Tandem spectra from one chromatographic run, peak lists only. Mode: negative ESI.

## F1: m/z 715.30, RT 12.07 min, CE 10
LARGE (above 20% of base peak): 253.28; 255.27; 280.22; 550.75; 715.38
SMALL (below 20%): 254.23; 256.18; 282.30; 394.96; 450.87; 452.17; 458.13; 470.86; 479.25; 594.83

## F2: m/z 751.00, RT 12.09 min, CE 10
LARGE (above 20% of base peak): 227.19; 228.20; 255.24; 256.20; 486.92; 522.85; 545.04; 546.92; 607.05; 690.34; 691.37
SMALL (below 20%): 329.01; 448.02; 452.16; 458.85; 461.08; 480.26; 480.94; 506.92; 526.84; 564.92; 750.90

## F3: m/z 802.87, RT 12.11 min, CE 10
LARGE (above 20% of base peak): 253.22; 255.18; 281.21; 478.22; 504.15; 742.35
SMALL (below 20%): 255.53; 279.21; 430.99; 476.88; 478.90; 480.20; 492.94; 496.83; 500.91; 506.26; 522.89; 598.91; 618.93; 694.89; 743.07; 762.82

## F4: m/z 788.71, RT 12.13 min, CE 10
LARGE (above 20% of base peak): 281.26; 345.01; 416.94; 456.94; 534.76; 540.83; 542.90; 544.98; 768.86; 788.37
SMALL (below 20%): 255.16; 374.92; 379.03; 383.02; 388.96; 480.93; 484.90; 514.95; 572.93; 582.95; 622.96; 688.82

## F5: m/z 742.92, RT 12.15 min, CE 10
LARGE (above 20% of base peak): 253.19; 255.21; 279.28; 280.22; 281.26; 282.18; 305.17; 307.85; 309.00; 346.99; 370.92; 375.29; 378.95; 419.00; 447.10; 454.98; 498.89; 558.89; 636.82; 742.91
SMALL (below 20%): 425.01; 458.96

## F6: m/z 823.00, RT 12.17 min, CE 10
LARGE (above 20% of base peak): 303.19; 304.22
SMALL (below 20%): 301.16; 331.28; 332.25; 343.00; 376.98; 403.20; 472.91; 488.92; 490.25; 508.28; 508.99; 518.91; 529.08; 536.22; 537.24; 558.89; 722.89; 762.81; 802.83; 822.85

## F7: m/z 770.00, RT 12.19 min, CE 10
LARGE (above 20% of base peak): 303.22; 305.23; 326.09; 332.27; 397.99; 441.97; 462.00; 477.95; 481.90; 505.98; 519.99; 521.87; 541.89; 545.87; 564.00; 584.10; 585.90; 603.90; 626.01; 689.88; 706.05; 769.88

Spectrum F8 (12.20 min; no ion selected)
LARGE (above 20% of base peak): 509.70; 536.76; 582.83; 613.81; 659.41; 672.79; 690.02; 702.06; 715.98; 741.16; 751.06; 766.68; 777.01; 791.28; 803.08
SMALL (below 20%): 358.90; 398.73; 457.50; 555.26; 646.80; 728.06; 772.08

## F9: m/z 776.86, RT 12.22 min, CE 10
LARGE (above 20% of base peak): 253.25; 255.21; 331.22; 464.21; 478.21; 716.36
SMALL (below 20%): 227.24; 281.22; 312.90; 329.23; 401.01; 424.00; 438.90; 468.90; 473.05; 479.10; 480.24; 572.93; 621.00; 656.86; 716.86; 776.86

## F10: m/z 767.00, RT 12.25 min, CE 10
LARGE (above 20% of base peak): 255.30; 305.23; 306.27; 331.24; 332.31
SMALL (below 20%): 370.93; 397.02; 450.82; 452.80; 460.95; 464.94; 478.87; 479.24; 481.90; 499.02; 532.96; 556.88; 582.95; 606.83; 646.92; 746.90; 767.35

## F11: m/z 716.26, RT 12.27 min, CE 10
LARGE (above 20% of base peak): 255.26; 281.22; 716.41
SMALL (below 20%): 253.20; 282.35; 309.21; 344.08; 387.24; 388.20; 406.05; 423.87; 435.89; 443.92; 453.15; 478.16; 480.22; 556.00; 571.96; 636.80; 675.91; 695.93; 715.99

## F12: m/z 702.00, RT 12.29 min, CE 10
LARGE (above 20% of base peak): 165.06; 395.31; 497.90; 701.88; 702.28
SMALL (below 20%): 165.42; 254.19; 281.23; 283.17; 295.21; 393.89; 426.90; 450.34; 451.98; 458.05; 481.94; 515.87; 533.95; 558.00; 561.90; 582.00; 637.96

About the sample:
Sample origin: Mus musculus
Instrument: ABI Sciex 5500 QTrap
Time: embryonic day 18.5
Method: precursor scan 255, negative mode, C18
Material: embryonic eye lens
Genotype: wild type
This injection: chromatography: Reversed phase; Thermo Accucore C18 (100 x 4.6mm, 2um); sample source: Eye lens tissue
Project: Deficiency in glutathione peroxidase 4 (GPX4) results in abnormal lens development and newborn cataract
